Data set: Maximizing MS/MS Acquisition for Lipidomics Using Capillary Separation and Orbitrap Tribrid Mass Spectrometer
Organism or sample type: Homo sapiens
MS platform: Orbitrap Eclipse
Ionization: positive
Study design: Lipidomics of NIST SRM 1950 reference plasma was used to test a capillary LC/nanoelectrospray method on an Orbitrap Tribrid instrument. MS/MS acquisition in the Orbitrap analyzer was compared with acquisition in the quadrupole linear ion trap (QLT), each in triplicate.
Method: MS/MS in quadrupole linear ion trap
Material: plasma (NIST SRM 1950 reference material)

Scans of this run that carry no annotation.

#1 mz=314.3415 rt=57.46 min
strong (>30%): 54.9561 81.0571 91.1131 92.0660 149.0201 150.0030 225.0871
medium (5-30%): 79.0000 99.0731 153.0271 226.0920
weak (<5%): 56.9311 83.1050 111.0600

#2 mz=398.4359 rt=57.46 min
strong (>30%): 57.0180 69.9720 82.9771 85.0091 111.1191 154.8690 197.9181 207.2280 210.0960 227.1891 295.1690 314.0161 320.8091 356.3920 362.0470 363.1680
medium (5-30%): 72.0170 84.0300 91.0921 100.9540 121.0230 135.9540 145.1011 166.8740 218.8180 259.9380 278.8140 312.0670 316.2840 326.1900 326.8020 343.3120 344.9830 355.2981 366.1140 380.9420

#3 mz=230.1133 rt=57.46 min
strong (>30%): 100.0710 101.1000
medium (5-30%): 54.9951 56.0180 56.9651 59.8890 68.9090 70.0040 71.9750 82.9771 84.0000 88.0761 88.9510 95.0400 108.0371 113.0810 114.1390 116.0421 121.9910 124.9410 131.0550 137.9401 141.1000 147.9910 151.1741 151.8090 153.1091 158.9330 170.0841 174.1810 177.1141 184.0311 194.0751 202.0490 212.2370 219.9891

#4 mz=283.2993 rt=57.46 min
strong (>30%): 88.0441 142.1051 143.0811
medium (5-30%): 54.9240 88.9911
weak (<5%): 56.9980 212.0980

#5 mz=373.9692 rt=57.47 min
strong (>30%): 73.0570 75.0330 90.9990 141.1651 150.8920 251.0210 285.9460 287.7500 356.1110 357.9020
medium (5-30%): 86.0040 127.0331 147.0191 150.0271 154.0170 196.9080 204.9060 207.0380 224.9000 232.9990 242.9541 254.2320 256.9870 261.7900 270.2310 271.8281 283.7360 286.7491 288.0620 297.2710 298.0400 302.2240 303.2630 321.2670 328.1430 346.1140

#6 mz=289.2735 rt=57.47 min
strong (>30%): 98.9860 229.1010
medium (5-30%): 56.9940 69.0880 73.0150 83.0580 85.0010 89.0020 95.1290 115.1121 116.0851 117.0730 119.0880 120.8970 123.1500 131.1350 135.0340 143.0531 143.8601 149.0640 150.8860 158.0690 161.1870 161.8120 164.0511 165.9431 171.0131 173.0550 175.0780 215.1240 219.1801 219.9210 230.0200 243.1050 252.9450 271.1571

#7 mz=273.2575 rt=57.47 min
strong (>30%): 68.9990 70.9480 80.9311 83.0760 91.0270 100.9861 106.9650 109.0870 116.9151 144.9860 148.9670 163.1000 164.9360 174.9350 201.0261 218.8230 231.0451 245.0550 254.9111 255.2661
medium (5-30%): 84.9821 93.0441 98.9000 113.0480 129.1150 135.1600 158.8431 168.1660 169.0800 186.9760 195.2330 198.8780 202.8840 215.0500 216.9950 228.9990

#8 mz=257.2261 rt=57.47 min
strong (>30%): 56.9320 70.9760 141.9641
medium (5-30%): 54.9830 68.9620 74.9431 81.1041 84.9720 88.0820 88.9830 91.0270 95.0150 99.0421 104.9731 107.9930 117.1080 120.9990 125.0040 132.9511 137.1741 141.1700 145.1530 147.1220 159.0130 172.9910 183.2070 185.1730 187.0100 189.1821 201.2020 203.0221 211.0930 228.8860 229.2050 229.9580 239.2820

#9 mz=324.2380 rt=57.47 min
strong (>30%): 58.9451 86.9380 100.9340 115.1240 306.1441
medium (5-30%): 54.9000 56.8940 81.1121 83.0800 99.0460 114.0620 117.1531 123.1501 123.8390 130.8250 132.1040 133.0330 142.0910 149.9740 161.0390 175.2191 182.0630 191.9041 193.1380 214.1030 224.0531 237.0820 239.9731 242.2810 246.1361 250.1390 252.0280 254.9240 264.2080 282.1260 289.2100

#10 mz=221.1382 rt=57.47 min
strong (>30%): 73.0571 91.0340
weak (<5%): 57.0460 74.9970 93.0701 95.0620 105.0460 137.0870 161.0320 179.0730 207.0350

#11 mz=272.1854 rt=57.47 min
strong (>30%): 56.9510 82.9850 153.0170 272.1870
medium (5-30%): 57.8970 68.9700 80.9160 85.0701 88.0420 95.1031 97.0140 106.9841 111.0511 114.0280 118.9950 122.1161 124.8430 125.1670 142.9230 144.1160 167.1661 185.9160 187.9491 199.8781 211.0921 212.1701 213.2160 216.1460 218.9611 230.2570 236.9440 237.2950 243.8330 248.8510 254.0291 255.0771

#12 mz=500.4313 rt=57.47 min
strong (>30%): 73.9961
medium (5-30%): 55.9160 86.0620 117.0110 215.2690 240.8990 244.1330 298.8420 306.0570 308.9621 324.2340 339.1090 372.7851 386.1440 394.9641 411.4250 426.0010 440.4040 446.7400 455.1790 465.4160 483.2170
weak (<5%): 77.0311 149.1711 159.8820 175.1260 271.2360 307.1430 312.6800 332.7360 351.0100 387.0120 391.7580 405.3330 411.7480 437.0881

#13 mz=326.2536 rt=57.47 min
strong (>30%): 56.9030 58.9290 183.0680
medium (5-30%): 69.0071 71.0050 85.0121 89.0600 94.9240 116.9880 142.1351 147.1041 164.9740 193.0150 233.1160 237.9861 269.0141 308.1091
weak (<5%): 44.9850 54.9640 73.9690 87.9970 93.0620 109.0550 132.9371 140.0101 148.8120 152.9481 171.0641 175.2211 190.9930 210.1270 223.9851 240.0470 242.0300 302.0880 309.3540

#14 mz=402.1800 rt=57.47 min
strong (>30%): 99.0711 221.0190 222.0860 225.0170 226.0370 239.0560 240.0741 296.0910 299.9810
medium (5-30%): 72.9460 91.0220 99.9781 129.0250 149.0220 149.9561 157.0010 167.0311 167.9430 170.9430 185.0250 226.9820 227.9440 281.8450 295.1060 299.0080 313.2470 314.0740
weak (<5%): 74.0791 92.0090 138.9940 222.9980 224.0131 244.8640 282.2560 283.0040 301.1521

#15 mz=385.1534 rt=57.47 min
strong (>30%): 225.0150 226.9440 241.0090
medium (5-30%): 73.0380 91.0840 92.0920 148.9530 150.0100 150.9841 161.9510 167.0300 169.0580 221.0460 222.0801 223.1750 225.9500 228.1620 229.0510 239.0800 240.1170 245.9561 263.8890 280.9680 282.9810 284.8720 297.0821 299.1230 301.0250
weak (<5%): 75.0560 174.0010 208.8911 218.9761 243.1580 295.2341 298.1561 339.1630

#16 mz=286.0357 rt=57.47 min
strong (>30%): 144.9491 160.9931 163.0320 217.0240 218.9980 244.9640
medium (5-30%): 57.0720 66.9330 69.0220 71.0961 83.1090 84.9150 99.0790 100.0510 153.1561 160.0921 162.1391 171.0041 172.0391 173.0591 178.9811 185.9370 197.8241 216.2540 226.0471 232.9650 234.8080 244.1000 251.1650 262.9840 268.1811 269.9620
weak (<5%): 125.0901 147.0571 159.0421 188.9781

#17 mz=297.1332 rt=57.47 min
strong (>30%): 225.0480 227.0511
medium (5-30%): 57.0660 69.0171 72.9610 81.1160 91.0950 93.0340 226.0391 229.0320 280.8390 282.8640
weak (<5%): 58.9730 71.0230 75.0610 79.0630 83.0570 85.0180 91.9010 95.0471 97.0630 108.9430 111.0761 121.0760 125.0870 139.1160 251.1211 281.2500

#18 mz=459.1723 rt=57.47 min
strong (>30%): 149.0350 166.9561 221.1160 224.9800 225.9361 239.1770 240.0350 299.0050 300.0771
medium (5-30%): 73.0230 149.9710 167.8890 214.9280 222.0261 227.0370 227.9830 238.2700 238.7810 246.1411 281.0050 281.9571 295.1940 295.9270 296.2851 369.8630 370.1950 407.3910 442.3810
weak (<5%): 158.9991 163.8861 202.1061 268.8331 293.3681 301.8660 400.8040 443.2341

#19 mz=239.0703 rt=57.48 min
strong (>30%): 44.9601 72.9891 91.0690 221.1051
medium (5-30%): 54.9740 57.0210 58.9761 67.0020 68.9980 71.0620 81.0530 83.0990 89.0530 92.9800 95.0570 97.0910 105.0650 110.9331 122.9960 133.0190 149.0731 162.9830 167.0360 182.9751 193.0500 211.2490
weak (<5%): 99.0780 121.0490 127.1471 139.1100 141.0940 147.0291 155.1060 181.1931 197.1370 206.9290

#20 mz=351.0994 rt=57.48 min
strong (>30%): 100.9930 228.0270
medium (5-30%): 59.0290 83.0140 107.1360 132.9041 135.1200 136.9990 142.9270 164.0011 181.9990 195.1291 196.2060 215.1810 231.2460 235.2630 245.7820 246.1071 247.9970 264.1421 269.0211 290.8620 309.2020 332.8880 333.3181
weak (<5%): 80.9850 86.8980 99.0000 102.0321 128.9660 172.0171 224.8720 225.2440 263.1140 291.2480 315.3120

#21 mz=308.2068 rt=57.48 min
strong (>30%): 57.0171 101.0920 115.0611
medium (5-30%): 59.0000 68.9270 72.9970 74.0610 85.9940 88.9890 91.0080 93.9960 110.1451 119.9610 124.0971 129.0830 131.0241 142.0831 145.0041 161.0580 173.1761 175.0160 177.0300 179.9850 182.0781 200.8340 212.1780 215.1681 225.2110 249.0351 256.9810 261.2510 262.2450 265.0500 290.2841
weak (<5%): 181.1300 194.1450

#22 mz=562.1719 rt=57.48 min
strong (>30%): 86.0680 285.0420 287.0781 297.0660 329.0110 347.0010 388.9660 390.3290 400.0410 408.1530 413.1350 433.0070 473.3531 477.1940 516.1270
medium (5-30%): 124.9591 196.9510 201.1910 241.2300 272.8670 282.9370 298.1410 303.2670 306.1601 309.1250 334.2410 346.6820 407.0580 410.0210 441.8971 478.8760 481.9990 486.1600 488.0480 489.6941 519.6510

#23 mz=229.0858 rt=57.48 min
strong (>30%): 69.0501 100.0181
medium (5-30%): 54.9540 56.9581 83.0250 88.0670 108.0391 109.0240 114.0820 115.1150 150.9380
weak (<5%): 56.0250 67.0330 69.9890 71.0540 72.9430 85.0250 89.0110 97.0740 100.9390 105.0150 110.9781 113.1320 115.8770 123.0420 128.9411 131.0660 135.0320 159.1320 168.9300 183.0771 210.8350

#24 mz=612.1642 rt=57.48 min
strong (>30%): 355.0470 356.9850
medium (5-30%): 73.0971 90.9900 149.0880 221.0110 223.0490 238.9041 285.2360 286.0961 286.9900 299.0381 300.8210 301.1450 356.1330 417.0021 419.8330
weak (<5%): 167.0940 199.1000 224.8280 241.0550 281.2390 284.8640 300.2841 330.1290 334.9900 341.0771 353.0800 358.9710 373.2501 403.3151 414.8880 468.8241 556.3380 565.5131 587.1310

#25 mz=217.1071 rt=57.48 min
strong (>30%): 95.0201 140.9520
medium (5-30%): 77.0051 105.0730
weak (<5%): 109.0971 119.1311 121.0770 159.1040 161.0720 177.0730 203.0580

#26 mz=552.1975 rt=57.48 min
strong (>30%): 221.1270 223.1110 225.0800 227.1150 239.0730 240.1450 241.0270 299.0570 371.1870
medium (5-30%): 91.0740 148.9660 167.0540 168.1530 168.9900 222.0710 226.0921 228.9520 284.8401 295.1120 296.0550 297.1040 300.1671 301.1050 312.8911 315.1630 354.8101 355.1960 356.9880 369.0720 370.0511
weak (<5%): 72.9500 149.9510 281.0891 313.1970 361.1721 534.1700

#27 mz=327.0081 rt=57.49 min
strong (>30%): 221.0150 239.1120
medium (5-30%): 56.9161 90.9790 98.9180 224.8080 225.1490 227.0220
weak (<5%): 95.0360 110.9161 137.9900 154.0330 197.0501 223.0930 228.9401 232.8761 234.8451 238.2251 251.0930 293.0940

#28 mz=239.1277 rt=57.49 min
strong (>30%): 54.9380 56.9360 68.9500 71.1020 81.0330 85.0301 91.0600 93.0470 94.9720 97.0910 109.0801 111.1410 114.0271 123.1411 125.0840 196.9281 213.1260 223.0860
medium (5-30%): 73.0080 100.0080 105.0800 107.0890 113.0260 121.1430 131.0770 135.0960 141.0000 147.1410 148.9681 157.0451 158.8831 159.9820 171.0510 181.1130 184.8371 209.0201

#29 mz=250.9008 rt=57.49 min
strong (>30%): 58.9330 98.9740 148.9920
medium (5-30%): 56.9421 85.9661 95.0090 119.9970 153.0140 163.0320 176.9720 228.0650 232.9620
weak (<5%): 77.0311 97.0060 105.0160 108.9660 123.0780 135.0490 175.0170 177.9141 191.0590 193.1340 194.9691

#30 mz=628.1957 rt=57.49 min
strong (>30%): 90.9950 148.9371 168.9091 221.1560 222.1350 223.1840 224.7951 227.1321 227.9000 238.8981 239.9391 240.8050 241.1930 241.9060 294.9940 297.0040 299.0081 300.8930 302.8590 320.6880 371.0640 373.1631
medium (5-30%): 167.0530 168.2011 226.0300 228.8950 284.3110 296.2480 342.9350 355.1840 368.9450 387.3340 434.1031 547.0280 550.0960 588.3700

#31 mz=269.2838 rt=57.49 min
strong (>30%): 54.9210 99.0120
medium (5-30%): 56.9470 81.0051 83.0620 97.0620
weak (<5%): 67.0811 68.9451 71.0120 85.0240 95.1150 111.0950 123.1450 125.0860 251.1480

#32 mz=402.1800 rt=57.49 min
strong (>30%): 56.9721 70.9481 149.0280 222.9780 225.0910 226.0061 226.9371 227.9320 238.9560 239.9731 297.0211 297.9850 301.9641
medium (5-30%): 72.9280 75.0131 113.0801 150.9831 167.0041 168.0311 169.0090 220.8441 221.8080 222.1210 224.0860 228.9630 240.8470 241.1780 242.2821 281.8840 295.1710 300.7410 302.3220 316.1890 361.0150 370.2050 386.9200

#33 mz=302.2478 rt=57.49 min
strong (>30%): 99.0451
medium (5-30%): 54.9070 56.9760 71.0511 101.9720 141.0561 162.9451 213.1030
weak (<5%): 69.0371 81.0311 85.0680 93.0641 95.0100 97.0960 104.9980 112.9560 123.1450 133.0890 152.8830 161.1810 162.0270 198.0011 202.1930 242.0320 243.0031 255.8850 267.0530 285.0830

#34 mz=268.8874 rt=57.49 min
strong (>30%): 98.9570
weak (<5%): 57.0330 69.0061 81.1030 83.1120 97.0280 153.0400 213.0600

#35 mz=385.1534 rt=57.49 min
strong (>30%): 111.0790 129.0180 147.0380 226.0290 227.0121 355.1121
medium (5-30%): 56.9081 71.0401 72.9980 74.0070 90.9260 101.0501 148.8911 150.0511 161.9040 164.0091 166.9020 168.9470 172.1050 174.9931 218.9991 221.0410 222.9760 224.0791 224.8940 228.0381 239.1920 240.1680 241.1231 241.9960 247.0561 284.9651 296.1160 299.9650 300.2840 301.9590

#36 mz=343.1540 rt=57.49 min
strong (>30%): 73.0670 91.0430 104.9210 163.0271
medium (5-30%): 54.9970 56.9360 75.0470 85.1161 88.1060 91.9870 93.0700 94.9810 98.9910 100.9620 106.9851 111.1041 114.9870 142.9931 166.9850 202.1061 211.0140 212.9661 220.0711 243.0010 247.2380 250.2050 254.7901 255.2420 257.1131 265.0150 269.1831 311.1250 325.3920 326.8310 327.1831
weak (<5%): 57.9100

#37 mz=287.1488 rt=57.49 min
strong (>30%): 69.0690 99.1170 111.1340 161.9500 218.0130 269.1600
medium (5-30%): 56.9160 71.0631 72.9330 81.0750 82.8970 85.0550 117.0890 119.0200 123.1180 125.1141 134.9570 143.8301 144.9620 145.9790 147.0450 149.0310 159.8081 160.9690 163.0260 163.8980 170.9310 171.9271 173.9211 213.0830 216.0051 219.8700 220.2250 235.8561 246.0110 263.9610

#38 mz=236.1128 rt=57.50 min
strong (>30%): 57.0530 95.0010 140.9660 180.1340 219.0170
medium (5-30%): 55.9791 57.9720 58.9631 71.0000 101.8610 104.0040 104.9681 109.0831 121.0321 123.1341 133.0071 159.0400 179.0871 208.1580 218.1370
weak (<5%): 81.0501 85.8711 87.8930 97.1060 100.9710 106.9660 111.0540 113.1240 114.0171 135.0720 137.8621 144.0960 157.0341 191.9390 197.9890 202.7651

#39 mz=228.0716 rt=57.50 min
strong (>30%): 54.9380 55.9360 59.9230 72.9470 83.0590 84.1151
medium (5-30%): 57.0250 67.0360 69.0921 71.0050 73.9630 80.9430 85.0421 86.9221 87.9930 95.0870 109.0330 112.1120 129.9540 133.0540 145.9671 154.0740 157.8231 200.0330 218.2391
weak (<5%): 78.9470 81.8710 106.9820 118.9660 126.0840 128.1500 149.0370 155.0100 172.0840 182.1600 186.1880

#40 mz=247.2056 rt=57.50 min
strong (>30%): 56.9060 115.0820 140.0170 145.0271 149.0840 162.9710 177.1560 218.9370 223.9091
medium (5-30%): 68.9640 69.9900 70.8961 81.0700 85.0300 86.0910 94.9440 107.0320 109.0640 110.9640 116.1251 117.0491 121.1070 123.1340 132.9220 135.0830 146.9540 160.9991 161.9140 175.1921 187.0771 188.9571 200.9651 205.0950 211.1240 224.2860 229.1670
